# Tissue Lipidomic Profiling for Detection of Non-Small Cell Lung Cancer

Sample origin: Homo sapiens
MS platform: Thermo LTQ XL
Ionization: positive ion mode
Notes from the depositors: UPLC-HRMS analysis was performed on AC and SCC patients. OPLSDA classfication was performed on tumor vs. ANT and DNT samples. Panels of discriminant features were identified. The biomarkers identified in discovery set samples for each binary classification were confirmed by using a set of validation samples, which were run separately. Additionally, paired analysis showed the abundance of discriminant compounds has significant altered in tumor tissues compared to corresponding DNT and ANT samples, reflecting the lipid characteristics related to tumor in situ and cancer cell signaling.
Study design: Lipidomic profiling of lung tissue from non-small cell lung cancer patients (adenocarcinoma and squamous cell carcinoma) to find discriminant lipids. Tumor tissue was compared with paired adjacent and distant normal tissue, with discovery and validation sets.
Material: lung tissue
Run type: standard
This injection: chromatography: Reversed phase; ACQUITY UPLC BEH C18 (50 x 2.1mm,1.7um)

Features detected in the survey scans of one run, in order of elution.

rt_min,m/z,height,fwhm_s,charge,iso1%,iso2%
16.75,500.3010,1.3e5,8,-,-,-
16.77,1007.9694,4.5e5,6,-,-,-
16.77,965.8495,3.9e5,8,1,72,-
16.77,659.4081,1.6e5,13,-,-,-
16.77,137.0710,1.5e5,10,-,-,-
16.79,101.5343,3.1e5,5,-,-,-
16.79,123.0805,1.9e5,17,-,-,-
16.79,425.3044,1.8e5,15,-,-,-
16.79,197.0372,1.6e5,9,-,-,-
16.81,867.5139,2.4e5,23,-,-,-
16.81,163.1117,2.1e5,50,-,-,-
16.81,680.4242,2.0e5,34,-,-,-
16.81,167.1067,1.8e5,43,-,-,-
16.81,352.2460,1.6e5,8,-,-,-
16.81,172.1525,1.5e5,8,-,-,-
16.81,382.3311,1.5e5,8,-,-,-
16.81,180.1746,1.5e5,12,-,-,-
16.83,174.1277,1.8e5,41,-,-,-
16.83,451.3034,1.7e5,23,-,-,-
16.83,429.3407,1.6e5,16,-,-,-
16.83,131.1624,1.4e5,13,-,-,-
16.85,528.1622,1.5e5,9,-,-,-
16.85,195.1379,1.4e5,15,-,-,-
16.85,875.7355,1.3e5,13,-,-,-
16.87,953.8497,4.4e5,9,1,68,-
16.87,205.0780,3.0e5,16,-,-,-
16.87,251.0611,2.8e5,204,-,-,-
16.87,459.6276,2.6e5,9,-,-,-
16.87,685.2036,1.8e5,8,-,-,-
16.87,214.1801,1.6e5,19,-,-,-
16.87,256.2269,1.4e5,30,-,-,-
16.88,124.0871,2.3e5,9,-,-,-
16.88,292.1278,1.7e5,38,-,-,-
16.88,394.3530,1.6e5,17,-,-,-
16.88,242.2841,1.5e5,7,-,-,-
16.90,205.0582,3.3e5,13,-,-,-
16.90,975.9130,2.3e5,5,-,-,-
16.90,368.1241,1.9e5,20,-,-,-
16.90,364.9192,1.8e5,8,-,-,-
16.90,721.5769,1.6e5,14,-,-,-
16.90,267.0950,1.5e5,14,-,-,-
16.90,699.2556,1.4e5,5,-,-,-
16.90,211.1328,1.3e5,14,-,-,-
16.92,283.1503,2.0e5,39,-,-,-
16.92,153.0910,2.0e5,10,-,-,-
16.92,445.4270,1.4e5,10,-,-,-
16.94,429.3885,1.9e5,31,-,-,-
16.94,172.1696,1.6e5,23,-,-,-
16.96,988.9260,3.5e5,9,1,77,-
16.96,206.0458,2.3e5,30,-,-,-
16.96,758.2214,1.9e5,42,-,-,-
16.96,100.0762,1.8e5,6,-,-,-
16.98,121.1179,3.9e5,8,-,-,-
16.98,993.8816,2.8e5,7,-,-,-
16.98,311.2387,1.5e5,6,-,-,-
16.98,502.3167,1.5e5,7,-,-,-
16.98,435.3276,1.4e5,37,-,-,-
17.00,121.1591,2.7e5,144,-,-,-
17.00,291.2723,2.0e5,23,-,-,-
17.00,322.3187,1.9e5,26,-,-,-
17.02,957.8215,3.4e5,5,1,66,-
17.02,132.1384,1.7e5,19,-,-,-
17.04,866.8171,1.7e5,9,-,-,-
17.04,736.6084,1.6e5,24,-,-,-
17.04,760.2196,1.3e5,10,-,-,-
17.04,197.0371,1.2e5,8,-,-,-
17.06,298.2437,1.8e5,31,-,-,-
17.06,123.0804,1.8e5,16,-,-,-
17.06,300.2019,1.8e5,16,-,-,-
17.06,337.1470,1.4e5,8,-,-,-
17.06,251.2005,1.3e5,13,-,-,-
17.06,768.1818,1.1e5,13,-,-,-
17.08,620.5585,2.2e5,23,-,-,-
17.08,124.0759,1.6e5,34,-,-,-
17.08,104.1074,1.2e5,8,-,-,-
17.10,955.8656,4.9e5,9,1,62,-
17.10,981.8816,2.7e5,6,1,51,-
17.10,790.6723,2.6e5,65,-,-,-
17.10,215.1255,2.2e5,29,-,-,-
17.10,202.0686,1.5e5,7,-,-,-
17.10,113.0713,1.4e5,10,-,-,-
17.12,976.9263,4.4e5,9,1,74,-
17.12,658.9133,2.0e5,6,2,79,-
17.12,570.4576,1.8e5,24,-,-,-
17.12,433.2418,1.6e5,19,-,-,-
17.14,430.4085,2.2e5,10,-,-,-
17.14,172.1525,1.8e5,14,-,-,-
17.14,216.1594,1.8e5,35,-,-,-
17.14,172.1695,1.6e5,5,-,-,-
17.14,382.3315,1.6e5,22,-,-,-
17.14,395.2406,1.6e5,6,-,-,-
17.14,165.0759,1.4e5,8,-,-,-
17.14,287.2217,1.3e5,14,-,-,-
17.16,126.0552,2.2e5,26,-,-,-
17.16,293.9897,2.0e5,16,-,-,-
17.16,242.2841,1.8e5,10,-,-,-
17.16,624.2363,1.7e5,39,-,-,-
17.16,263.1102,1.6e5,7,-,-,-
17.16,429.3406,1.6e5,17,-,-,-
17.16,150.0914,1.2e5,6,-,-,-
